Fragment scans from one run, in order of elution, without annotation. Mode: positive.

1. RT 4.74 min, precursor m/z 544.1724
Intense (> 50 %): 131.0486 329.1030
Moderate (15–50 %): 135.0427 147.0446 163.0383 181.0508 311.0898 330.1074
Faint (≤ 15 %): 312.0954 331.1147

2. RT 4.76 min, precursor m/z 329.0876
Intense (> 50 %): 131.0494
Moderate (15–50 %): 107.0496 135.0450 163.0387
Faint (≤ 15 %): 79.0550 103.0538 132.0525 136.0475 153.0533 181.0475

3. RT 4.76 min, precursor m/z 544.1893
Intense (> 50 %): 131.0492 329.1022
Moderate (15–50 %): 135.0429 163.0403 181.0505 311.0930 330.0991
Faint (≤ 15 %): 132.0554 312.0920 330.1436

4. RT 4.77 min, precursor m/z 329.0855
Intense (> 50 %): 131.0489
Moderate (15–50 %): 103.0543 107.0487 132.0527 135.0435 163.0387
Faint (≤ 15 %): 79.0527 136.0491 153.0596 181.0487

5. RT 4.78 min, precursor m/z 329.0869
Intense (> 50 %): 131.0490
Moderate (15–50 %): 103.0547 135.0443 163.0396
Faint (≤ 15 %): 79.0519 107.0514 132.0538 136.0457 153.0519 181.0511

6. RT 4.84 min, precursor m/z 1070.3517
Intense (> 50 %): 329.1009 347.1122
Moderate (15–50 %): 330.1143 544.2046 545.2149
Faint (≤ 15 %): 329.2360 331.1293 346.1364 348.1220 509.1820

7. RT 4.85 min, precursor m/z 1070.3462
Intense (> 50 %): 329.1008 347.1143 544.2009
Moderate (15–50 %): 330.1108
Faint (≤ 15 %): 147.0434 311.1151 348.1124 509.1981 545.2133 546.2054

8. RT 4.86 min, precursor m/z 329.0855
Intense (> 50 %): 131.0489
Moderate (15–50 %): 107.0487 135.0435 163.0390
Faint (≤ 15 %): 77.0385 103.0539 132.0530 136.0469 164.0440 181.0541

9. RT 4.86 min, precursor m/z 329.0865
Intense (> 50 %): 131.0494
Moderate (15–50 %): 135.0438 163.0399
Faint (≤ 15 %): 79.0540 103.0544 107.0495 132.0523 136.0472 181.0488

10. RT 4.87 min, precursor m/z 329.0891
Intense (> 50 %): 131.0492
Moderate (15–50 %): 103.0545 135.0441 163.0380
Faint (≤ 15 %): 77.0407 79.0551 107.0490 132.0526 136.0486 181.0473

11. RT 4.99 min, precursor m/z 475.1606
Intense (> 50 %): 177.0538
Moderate (15–50 %): 178.0551
Faint (≤ 15 %): 97.0304 131.0524 147.0598 195.0593 293.1286 321.0971 339.1090 339.1676

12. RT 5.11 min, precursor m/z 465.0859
Intense (> 50 %): 303.0504
Moderate (15–50 %): 304.0530
Faint (≤ 15 %): 177.1439 251.9534 304.0868

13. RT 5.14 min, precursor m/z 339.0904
Intense (> 50 %): 177.0531
Moderate (15–50 %): 145.0270
Faint (≤ 15 %): 69.0306 81.0359 85.0284 109.0348 117.0312 137.0991 178.0620 256.1729

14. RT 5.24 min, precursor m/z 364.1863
Intense (> 50 %): 121.1012
Moderate (15–50 %): 93.0703 123.1204 139.1128 149.0922 167.1055
Faint (≤ 15 %): 81.0701 85.0278 95.0889 122.1041

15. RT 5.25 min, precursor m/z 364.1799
Intense (> 50 %): 121.1004
Moderate (15–50 %): 81.0695 93.0707 123.1177 139.1112 149.0951 167.1077
Faint (≤ 15 %): 125.0640 131.0809 168.1142

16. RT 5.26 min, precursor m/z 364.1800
Intense (> 50 %): 121.1008
Moderate (15–50 %): 81.0687 93.0705 123.1179 139.1119 149.0983 167.1084
Faint (≤ 15 %): 85.0275 95.0837 168.1088

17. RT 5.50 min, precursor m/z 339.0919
Intense (> 50 %): 177.0531
Moderate (15–50 %): 145.0277 178.0578
Faint (≤ 15 %): 81.0343 117.0315 123.1163 137.0595 149.0626 161.0586 321.0944

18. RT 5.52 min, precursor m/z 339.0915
Intense (> 50 %): 177.0560
Moderate (15–50 %): 81.0324 145.0275
Faint (≤ 15 %): 72.0576 85.0254 109.0259 149.0574 178.0612 195.0587 322.1295

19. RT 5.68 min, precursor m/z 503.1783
Intense (> 50 %): 137.0597 311.1270
Moderate (15–50 %): 175.0756 177.0590 323.1313
Faint (≤ 15 %): 161.0677 187.0724 199.0746 291.1050 312.1412

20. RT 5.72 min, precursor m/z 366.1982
Intense (> 50 %): 169.1221
Moderate (15–50 %): 123.1170 151.1120
Faint (≤ 15 %): 81.0702 95.0850 97.1021 135.0768 170.1252 170.1539 187.1450

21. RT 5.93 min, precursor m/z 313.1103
Intense (> 50 %): 131.0488
Moderate (15–50 %): 103.0543
Faint (≤ 15 %): 78.0554 95.1118 105.9780 132.0532

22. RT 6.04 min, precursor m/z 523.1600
Intense (> 50 %): 177.0543
Faint (≤ 15 %): 131.0511 145.0285 149.0616 167.0716 178.0599 195.0635 321.0980 339.1027 505.1830

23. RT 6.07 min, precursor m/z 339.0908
Intense (> 50 %): 177.0538
Moderate (15–50 %): 145.0297 178.0576
Faint (≤ 15 %): 69.0323 81.0399 83.0839 131.0467

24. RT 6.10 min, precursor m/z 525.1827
Intense (> 50 %): 177.0553
Moderate (15–50 %): 178.0572
Faint (≤ 15 %): 123.1015 131.0473 145.0277 169.0833 195.0682 321.0907 339.1064 340.1045

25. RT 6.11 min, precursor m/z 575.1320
Intense (> 50 %): 177.0544
Moderate (15–50 %): 178.0529 339.1035
Faint (≤ 15 %): 145.0252 195.0652 203.0589 219.0309 321.1010 339.2227 372.4316

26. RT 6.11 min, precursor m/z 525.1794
Intense (> 50 %): 177.0543
Moderate (15–50 %): 178.0578 339.1078
Faint (≤ 15 %): 111.0431 145.0306 147.0359 151.0742 169.0852 195.0693 321.0933

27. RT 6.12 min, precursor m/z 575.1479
Intense (> 50 %): 177.0546
Moderate (15–50 %): 339.1088
Faint (≤ 15 %): 145.0274 178.0631 195.0623 321.0879 340.1093 357.1044 467.1033

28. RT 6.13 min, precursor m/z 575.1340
Intense (> 50 %): 177.0549
Moderate (15–50 %): 178.0554 339.1077
Faint (≤ 15 %): 97.0617 127.0414 145.0248 156.9992 195.0718 321.0940 340.1088

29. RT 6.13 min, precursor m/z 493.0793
Intense (> 50 %): 317.0647
Faint (≤ 15 %): 147.0410 149.0592 163.0338 163.0906 177.0576 287.0284 318.0779 319.0599 342.0585

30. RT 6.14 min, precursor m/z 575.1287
Intense (> 50 %): 177.0542
Moderate (15–50 %): 339.1053
Faint (≤ 15 %): 178.0582 195.0668 321.0976 322.0904 340.1157

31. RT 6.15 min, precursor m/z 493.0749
Intense (> 50 %): 317.0670
Moderate (15–50 %): 147.0443 318.0660
Faint (≤ 15 %): 131.0670 151.0771 163.0338 177.0552 224.9339 325.0727 331.0861

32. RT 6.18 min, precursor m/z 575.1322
Intense (> 50 %): 177.0545
Faint (≤ 15 %): 178.0582 195.0666 201.0347 321.0938 339.1081 340.1014

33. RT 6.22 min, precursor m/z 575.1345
Intense (> 50 %): 177.0547
Moderate (15–50 %): 339.1060
Faint (≤ 15 %): 178.0615 195.0652 201.0345 321.0926 340.1087

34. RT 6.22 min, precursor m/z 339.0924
Intense (> 50 %): 177.0540
Moderate (15–50 %): 137.0618 145.0284
Faint (≤ 15 %): 69.0326 81.0317 85.0303 109.0260 149.0612 178.0652 322.0998

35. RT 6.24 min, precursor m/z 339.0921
Intense (> 50 %): 145.0275 177.0552
Faint (≤ 15 %): 81.0338 85.0268 127.0367 134.0529 137.0624 157.0545 178.0636 179.0719

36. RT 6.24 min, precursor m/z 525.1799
Intense (> 50 %): 177.0548
Moderate (15–50 %): 147.0439 339.1077
Faint (≤ 15 %): 145.0300 148.0487 151.0741 169.0861 178.0561 309.1003 321.1010

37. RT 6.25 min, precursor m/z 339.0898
Intense (> 50 %): 177.0523
Moderate (15–50 %): 145.0284
Faint (≤ 15 %): 81.0342 85.0269 89.0487 99.0445 109.0261 127.0365 178.0607 199.0870

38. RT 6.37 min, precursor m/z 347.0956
Intense (> 50 %): 131.0483
Moderate (15–50 %): 163.0405
Faint (≤ 15 %): 79.0527 103.0540 107.0470 132.0535 135.0445 149.0618 153.0497 181.0455

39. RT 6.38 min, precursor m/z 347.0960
Intense (> 50 %): 131.0487
Faint (≤ 15 %): 77.0400 79.0538 103.0535 107.0487 132.0529 135.0427 149.0572 163.0396

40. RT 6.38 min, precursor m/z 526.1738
Intense (> 50 %): 131.0492
Moderate (15–50 %): 135.0438 163.0384 181.0486
Faint (≤ 15 %): 132.0518 147.0420 148.0472 177.0556 311.0945 347.1158

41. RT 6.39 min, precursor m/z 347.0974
Intense (> 50 %): 131.0492
Moderate (15–50 %): 163.0399
Faint (≤ 15 %): 79.0530 97.0624 103.0542 107.0480 132.0524 135.0429 149.0608

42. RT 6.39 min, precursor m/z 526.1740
Intense (> 50 %): 131.0493
Moderate (15–50 %): 135.0453 163.0392 181.0488
Faint (≤ 15 %): 132.0500 147.0430 153.0545 177.0555 199.0636 347.1134

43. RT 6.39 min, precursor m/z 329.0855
Intense (> 50 %): 131.0488
Moderate (15–50 %): 103.0545
Faint (≤ 15 %): 79.0537 104.0570 107.0498 132.0527 135.0448 163.0418 181.0492

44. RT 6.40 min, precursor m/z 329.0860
Intense (> 50 %): 131.0491
Faint (≤ 15 %): 77.0393 79.0531 103.0551 107.0506 132.0515 135.0442 163.0387 181.0528 182.0516

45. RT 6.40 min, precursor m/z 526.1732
Intense (> 50 %): 131.0498
Moderate (15–50 %): 135.0437 163.0381 181.0489
Faint (≤ 15 %): 103.0533 107.0496 132.0520 153.0532 311.0899 347.1157

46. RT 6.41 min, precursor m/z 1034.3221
Intense (> 50 %): 329.1024 347.1117 526.1891
Moderate (15–50 %): 181.0496 330.1049 509.1638 527.1885
Faint (≤ 15 %): 163.0407 293.0972 348.1141

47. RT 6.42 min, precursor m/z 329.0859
Intense (> 50 %): 131.0499
Moderate (15–50 %): 103.0542 135.0443
Faint (≤ 15 %): 77.0364 79.0533 107.0499 132.0520 163.0425 181.0472

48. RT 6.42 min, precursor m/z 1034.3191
Intense (> 50 %): 329.1013 347.1105 526.1917
Moderate (15–50 %): 181.0489 330.1050 509.1649 527.1973
Faint (≤ 15 %): 163.0411 311.0865 348.1085

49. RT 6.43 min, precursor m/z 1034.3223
Intense (> 50 %): 329.1022 347.1100 526.1900
Moderate (15–50 %): 181.0492 311.0901 330.1010 509.1689 527.1921
Faint (≤ 15 %): 348.1164 510.1628

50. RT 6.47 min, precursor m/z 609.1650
Intense (> 50 %): 301.0700 463.1167
Moderate (15–50 %): 302.0779 464.1231
Faint (≤ 15 %): 71.0490 85.0277 129.0569 407.2858 463.2993 465.1170

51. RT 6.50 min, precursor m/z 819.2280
Intense (> 50 %): 131.0494
Moderate (15–50 %): 135.0464 163.0403 310.1093 311.0971 329.0923 473.1360 819.2158
Faint (≤ 15 %): 132.0550 181.0548

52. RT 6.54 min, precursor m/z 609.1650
Intense (> 50 %): 301.0706 463.1221
Moderate (15–50 %): 302.0767
Faint (≤ 15 %): 71.0466 85.0279 129.0556 301.1750 464.1264 465.1431 609.1737

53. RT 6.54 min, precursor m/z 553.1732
Intense (> 50 %): 177.0552
Faint (≤ 15 %): 145.0278 178.0574 179.0677 197.0821 321.0941 339.1066 340.1139

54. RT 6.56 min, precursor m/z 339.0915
Intense (> 50 %): 177.0549
Moderate (15–50 %): 145.0277
Faint (≤ 15 %): 54.9686 127.0780 153.0882 178.0600 183.1052 189.1466 217.1288 321.0981

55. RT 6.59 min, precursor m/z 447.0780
Intense (> 50 %): 271.0579
Moderate (15–50 %): 287.0526
Faint (≤ 15 %): 122.0635 272.0628

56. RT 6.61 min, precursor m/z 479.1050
Intense (> 50 %): 317.0669
Moderate (15–50 %): 163.0385 318.0678
Faint (≤ 15 %): 85.0259 109.0353 127.0378 147.0432 163.0677 177.0653 309.1279

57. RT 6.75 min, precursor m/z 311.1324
Intense (> 50 %): 131.0491
Moderate (15–50 %): 93.0680 103.0535 121.1021
Faint (≤ 15 %): 105.0692 109.0642 119.0522 119.0873 127.0375 147.0468

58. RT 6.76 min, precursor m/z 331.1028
Intense (> 50 %): 131.0484
Faint (≤ 15 %): 79.0552 81.0700 91.0548 93.0674 103.0541 121.1020 132.0514 137.0565 165.0576

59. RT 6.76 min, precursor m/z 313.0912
Intense (> 50 %): 131.0494
Moderate (15–50 %): 103.0541
Faint (≤ 15 %): 81.0721 91.0550 104.0591 132.0500 137.0588 147.0429 149.0587 165.0587

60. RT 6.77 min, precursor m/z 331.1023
Intense (> 50 %): 131.0495
Moderate (15–50 %): 103.0541
Faint (≤ 15 %): 81.0696 91.0540 93.0704 95.0878 109.0657 119.0507 132.0507 137.0594

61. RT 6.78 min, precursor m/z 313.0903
Intense (> 50 %): 131.0504
Moderate (15–50 %): 103.0547
Faint (≤ 15 %): 77.0407 79.0558 81.0693 91.0552 93.0644 119.0484 132.0509 165.0514

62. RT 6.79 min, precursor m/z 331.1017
Intense (> 50 %): 131.0493
Faint (≤ 15 %): 79.0543 81.0711 91.0547 103.0533 109.0644 119.0475 132.0532 137.0623 165.0529

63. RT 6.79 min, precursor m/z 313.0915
Intense (> 50 %): 131.0491
Moderate (15–50 %): 103.0536
Faint (≤ 15 %): 77.0386 91.0548 104.0575 109.0656 119.0493 132.0524 137.0575 165.0579

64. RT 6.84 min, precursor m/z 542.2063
Intense (> 50 %): 177.0546
Moderate (15–50 %): 169.0871
Faint (≤ 15 %): 121.1022 123.0812 125.0600 127.0405 133.0645 151.0758 167.1095 178.0536

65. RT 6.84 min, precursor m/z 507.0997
Intense (> 50 %): 131.0502 331.0811
Moderate (15–50 %): 163.0387 332.0843
Faint (≤ 15 %): 127.0412 147.0441 165.0529 177.0553 181.0502 333.0848

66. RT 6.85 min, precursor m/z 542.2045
Intense (> 50 %): 177.0549
Moderate (15–50 %): 123.0788 151.0766 169.0850 178.0573
Faint (≤ 15 %): 121.1000 125.0597 133.0687 149.0949 349.8765

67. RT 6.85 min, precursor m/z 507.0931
Intense (> 50 %): 131.0482 331.0806
Moderate (15–50 %): 163.0412
Faint (≤ 15 %): 95.0949 97.0276 103.0536 135.0424 165.0588 181.0465 332.0859

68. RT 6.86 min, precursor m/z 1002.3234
Intense (> 50 %): 331.1190
Moderate (15–50 %): 131.0481 313.1085 332.1271 477.0997 493.1827
Faint (≤ 15 %): 314.1067 333.1288 478.1009 507.1283

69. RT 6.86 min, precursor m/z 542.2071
Intense (> 50 %): 177.0551
Moderate (15–50 %): 151.0778 169.0884
Faint (≤ 15 %): 121.0995 123.0808 125.0585 133.0653 149.0969 167.1127 178.0569

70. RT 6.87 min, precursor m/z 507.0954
Intense (> 50 %): 131.0487 331.0825
Moderate (15–50 %): 332.0871
Faint (≤ 15 %): 131.1427 149.0626 153.0535 163.0399 165.0596 177.0503 181.0461

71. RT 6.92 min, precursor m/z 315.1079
Intense (> 50 %): 147.0448
Moderate (15–50 %): 131.0499 151.0738
Faint (≤ 15 %): 81.0723 105.0699 109.0657 119.0484 123.0847 133.0660 148.0510

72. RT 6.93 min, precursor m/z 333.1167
Intense (> 50 %): 147.0448
Moderate (15–50 %): 81.0687 119.0493 123.0815 131.0505 151.0771
Faint (≤ 15 %): 95.0870 105.0699 109.0644 148.0456

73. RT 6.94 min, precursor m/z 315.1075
Intense (> 50 %): 147.0435
Faint (≤ 15 %): 93.0719 95.0871 105.0690 109.0695 119.0519 123.0835 131.0501 148.0498 151.0761

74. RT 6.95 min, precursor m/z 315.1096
Intense (> 50 %): 147.0447
Moderate (15–50 %): 95.0868
Faint (≤ 15 %): 93.0715 105.0705 119.0573 123.0823 131.0512 133.0612 148.0491 151.0747

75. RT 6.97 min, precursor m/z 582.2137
Intense (> 50 %): 311.1466
Moderate (15–50 %): 121.1007 149.0958 167.1085 312.1437
Faint (≤ 15 %): 107.0829 145.0484 283.1508 293.1344 329.1523

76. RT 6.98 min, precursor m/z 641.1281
Intense (> 50 %): 303.0498
Moderate (15–50 %): 177.0554 304.0551
Faint (≤ 15 %): 147.0432 151.0789 252.1568 293.1590 301.0370 305.0680 340.1103

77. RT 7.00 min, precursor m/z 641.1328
Intense (> 50 %): 303.0532
Moderate (15–50 %): 177.0539 304.0518
Faint (≤ 15 %): 137.1454 145.0219 147.0339 178.0553 304.1194 309.1370 339.0973

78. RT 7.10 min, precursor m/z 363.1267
Intense (> 50 %): 177.0548
Moderate (15–50 %): 145.0281 151.0743 178.0557
Faint (≤ 15 %): 95.0882 121.0643 123.0797 125.0610 133.0641 169.0875

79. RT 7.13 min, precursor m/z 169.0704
Intense (> 50 %): 83.0492
Moderate (15–50 %): 79.0537 81.0316 81.0697
Faint (≤ 15 %): 77.0367 91.0591 93.0666 95.0844 107.0744 151.0812

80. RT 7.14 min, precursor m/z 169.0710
Intense (> 50 %): 83.0494
Moderate (15–50 %): 79.0540 81.0705 95.0865
Faint (≤ 15 %): 67.0588 69.0317 84.0486 94.0404 95.0456 109.0652

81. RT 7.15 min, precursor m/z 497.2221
Intense (> 50 %): 123.1170 149.0606 169.1208
Moderate (15–50 %): 121.0649 123.0430 127.0391 151.1104 167.0732 313.1757 317.1775

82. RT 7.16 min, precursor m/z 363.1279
Intense (> 50 %): 177.0542
Moderate (15–50 %): 123.0806 145.0290 151.0760
Faint (≤ 15 %): 81.0693 83.0512 95.0863 125.0617 169.0862 178.0590

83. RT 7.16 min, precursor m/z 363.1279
Intense (> 50 %): 177.0540
Moderate (15–50 %): 123.0814 145.0304
Faint (≤ 15 %): 81.0706 83.0491 95.0867 109.0631 125.0613 151.0751 178.0590

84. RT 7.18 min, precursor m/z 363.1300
Intense (> 50 %): 177.0555
Moderate (15–50 %): 145.0280
Faint (≤ 15 %): 79.0531 81.0709 95.0851 109.0635 123.0808 125.0610 151.0774 178.0591

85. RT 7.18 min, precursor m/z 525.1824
Intense (> 50 %): 151.0753 169.0863 177.0552
Moderate (15–50 %): 123.0795 125.0610
Faint (≤ 15 %): 121.0991 127.0388 152.0743 178.0586 313.1284

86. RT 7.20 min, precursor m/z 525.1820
Intense (> 50 %): 151.0764 177.0551
Moderate (15–50 %): 123.0806 125.0602 169.0870
Faint (≤ 15 %): 109.0636 173.0413 178.0612 295.1188 313.1296

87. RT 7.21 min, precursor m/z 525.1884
Intense (> 50 %): 151.0757 177.0557
Moderate (15–50 %): 123.0796 169.0871
Faint (≤ 15 %): 95.0848 109.0630 125.0621 127.0379 178.0557 313.1293

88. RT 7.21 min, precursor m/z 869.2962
Intense (> 50 %): 151.0751 169.0867 177.0549
Moderate (15–50 %): 133.0655 345.1362 507.1844
Faint (≤ 15 %): 152.0767 170.0907 313.1356 339.1003

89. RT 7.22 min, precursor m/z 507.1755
Intense (> 50 %): 177.0548
Moderate (15–50 %): 123.0804 125.0594 151.0752 169.0862
Faint (≤ 15 %): 79.0508 109.0671 121.1003 178.0601 313.1301

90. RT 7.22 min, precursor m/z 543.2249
Intense (> 50 %): 169.0858 177.0553
Moderate (15–50 %): 121.1018 123.0813 125.0591 149.0952 151.0749 178.0618 195.0629
Faint (≤ 15 %): 311.1437

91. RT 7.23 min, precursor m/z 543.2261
Intense (> 50 %): 169.0872 169.1203 177.0553
Moderate (15–50 %): 121.1021 123.0800 123.1171 125.0583 151.0751 179.0704 311.1440

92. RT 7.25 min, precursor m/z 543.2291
Intense (> 50 %): 169.0862 177.0547
Moderate (15–50 %): 121.1019 123.0818 123.1162 149.0962 151.0777 169.1231 179.0716 311.1484

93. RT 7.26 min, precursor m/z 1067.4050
Intense (> 50 %): 169.0860 363.1430
Moderate (15–50 %): 177.0558 525.2119 543.2357
Faint (≤ 15 %): 195.0614 331.1706 345.1302 364.1481 507.2111

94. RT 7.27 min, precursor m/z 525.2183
Intense (> 50 %): 177.0543
Moderate (15–50 %): 121.1006 125.0590 149.0948 151.0762 169.0842
Faint (≤ 15 %): 123.0812 123.1126 178.0558 195.0598

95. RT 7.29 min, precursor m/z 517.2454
Intense (> 50 %): 169.1223
Moderate (15–50 %): 123.1177 169.0887 331.1723
Faint (≤ 15 %): 127.0435 151.0747 187.1378 295.1544 332.1784 499.2348

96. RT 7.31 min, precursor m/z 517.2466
Intense (> 50 %): 169.1228
Moderate (15–50 %): 123.1142 151.0727 169.0867 331.1784
Faint (≤ 15 %): 81.0694 151.1094 170.1302 211.1570 295.1517

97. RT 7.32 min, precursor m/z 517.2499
Intense (> 50 %): 169.1217
Moderate (15–50 %): 123.1167 151.0727 169.0873 170.1238 331.1803
Faint (≤ 15 %): 81.0701 95.0852 313.1663 332.1823

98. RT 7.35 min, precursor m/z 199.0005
Intense (> 50 %): 77.0382 79.0546 89.0379 118.0416 125.0155
Moderate (15–50 %): 95.0476 99.0023 107.0495 127.0113 135.0434

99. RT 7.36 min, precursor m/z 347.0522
Intense (> 50 %): 131.0488
Moderate (15–50 %): 163.0377
Faint (≤ 15 %): 103.0546 132.0525 135.0466 153.0071 177.0533 181.0038

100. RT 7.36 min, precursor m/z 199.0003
Intense (> 50 %): 77.0387 79.0540 107.0478 118.0410 125.0158
Moderate (15–50 %): 89.0371 90.0457 98.9984 127.0099 135.0434

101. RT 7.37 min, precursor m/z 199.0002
Intense (> 50 %): 77.0389 79.0542 107.0491 118.0412 125.0146
Moderate (15–50 %): 89.0378 99.0010 127.0106
Faint (≤ 15 %): 105.0449 152.0017

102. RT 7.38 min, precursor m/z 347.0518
Intense (> 50 %): 131.0495
Moderate (15–50 %): 163.0388
Faint (≤ 15 %): 103.0532 132.0526 181.0046 182.0040 183.0042

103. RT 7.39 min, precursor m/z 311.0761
Intense (> 50 %): 131.0505
Moderate (15–50 %): 103.0550 132.0516 163.0394
Faint (≤ 15 %): 85.0730 93.0756 135.0592 145.0383 147.0432 150.0463

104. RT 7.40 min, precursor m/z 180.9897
Intense (> 50 %): 118.0412 125.0149
Moderate (15–50 %): 89.0383 90.0475 127.0126 152.0012
Faint (≤ 15 %): 63.0272 99.0045 107.0676 153.0094

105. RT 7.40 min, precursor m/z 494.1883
Intense (> 50 %): 131.0497 149.0602
Moderate (15–50 %): 103.0548 121.0639 279.1027
Faint (≤ 15 %): 93.0687 147.0510 150.0593 177.0533 280.1035

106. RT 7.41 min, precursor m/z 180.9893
Intense (> 50 %): 118.0420 125.0142
Moderate (15–50 %): 89.0397 90.0434 127.0101 152.0011
Faint (≤ 15 %): 99.0005 119.0419 146.0386 153.0067

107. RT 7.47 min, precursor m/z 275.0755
Intense (> 50 %): 131.0482
Faint (≤ 15 %): 69.0308 97.0265 103.0568 104.0555 127.0401 132.0523

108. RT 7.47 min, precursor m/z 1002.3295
Intense (> 50 %): 293.1023
Moderate (15–50 %): 294.1049 311.1125
Faint (≤ 15 %): 131.0505 295.1035 312.1170 347.0613 475.1673 510.1958 511.1961

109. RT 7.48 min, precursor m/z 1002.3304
Intense (> 50 %): 293.1023
Moderate (15–50 %): 311.1117
Faint (≤ 15 %): 131.0485 294.1031 312.1135 347.0655 475.1589 493.1693 510.1954 511.2023

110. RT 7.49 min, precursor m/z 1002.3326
Intense (> 50 %): 293.1013
Moderate (15–50 %): 294.1032 311.1118
Faint (≤ 15 %): 131.0502 312.1095 475.1622 510.1951 511.2015

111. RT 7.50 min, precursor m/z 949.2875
Intense (> 50 %): 293.1003 457.1501
Moderate (15–50 %): 131.0496 275.0880 294.1054 439.1340 457.2205 597.1876 639.2026
Faint (≤ 15 %): 165.0561

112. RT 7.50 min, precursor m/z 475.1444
Intense (> 50 %): 123.0452 131.0497 165.0536 177.0546
Moderate (15–50 %): 133.1023 137.0607 183.0674 191.1398
Faint (≤ 15 %): 103.0547 109.0644

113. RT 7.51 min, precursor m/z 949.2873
Intense (> 50 %): 293.1026
Moderate (15–50 %): 131.0506 457.1486 639.2056
Faint (≤ 15 %): 165.0541 294.1108 347.1154 475.1700 597.1887 657.2143

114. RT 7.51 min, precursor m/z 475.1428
Intense (> 50 %): 131.0504 177.0534
Moderate (15–50 %): 123.0448 165.0576 183.0666
Faint (≤ 15 %): 109.0657 119.0484 133.0992 137.0628 191.1431

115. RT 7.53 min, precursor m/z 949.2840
Intense (> 50 %): 293.1042
Moderate (15–50 %): 131.0513 457.1443 639.2148
Faint (≤ 15 %): 294.1015 347.1112 439.1260 475.1559 597.2006 640.2195

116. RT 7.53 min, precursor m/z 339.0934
Intense (> 50 %): 177.0543
Moderate (15–50 %): 145.0303
Faint (≤ 15 %): 81.0338 85.0243 89.0399 137.0597 195.0550 197.1274 252.1418 299.9482

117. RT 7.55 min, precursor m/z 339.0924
Intense (> 50 %): 177.0552
Moderate (15–50 %): 145.0325 178.0559
Faint (≤ 15 %): 81.0322 85.0298 109.0278 110.0486 117.0326 137.0705 264.0693

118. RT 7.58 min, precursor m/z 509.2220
Intense (> 50 %): 131.0495
Moderate (15–50 %): 179.0680 293.1032
Faint (≤ 15 %): 109.0707 123.1178 127.0372 132.0543 149.0638 275.1059 294.0988

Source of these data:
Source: Eremophila micrantha
Acquired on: micrOTOF-Q II
Material: leaf extract
Setting: eremean
Phylogenetic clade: h
Dataset: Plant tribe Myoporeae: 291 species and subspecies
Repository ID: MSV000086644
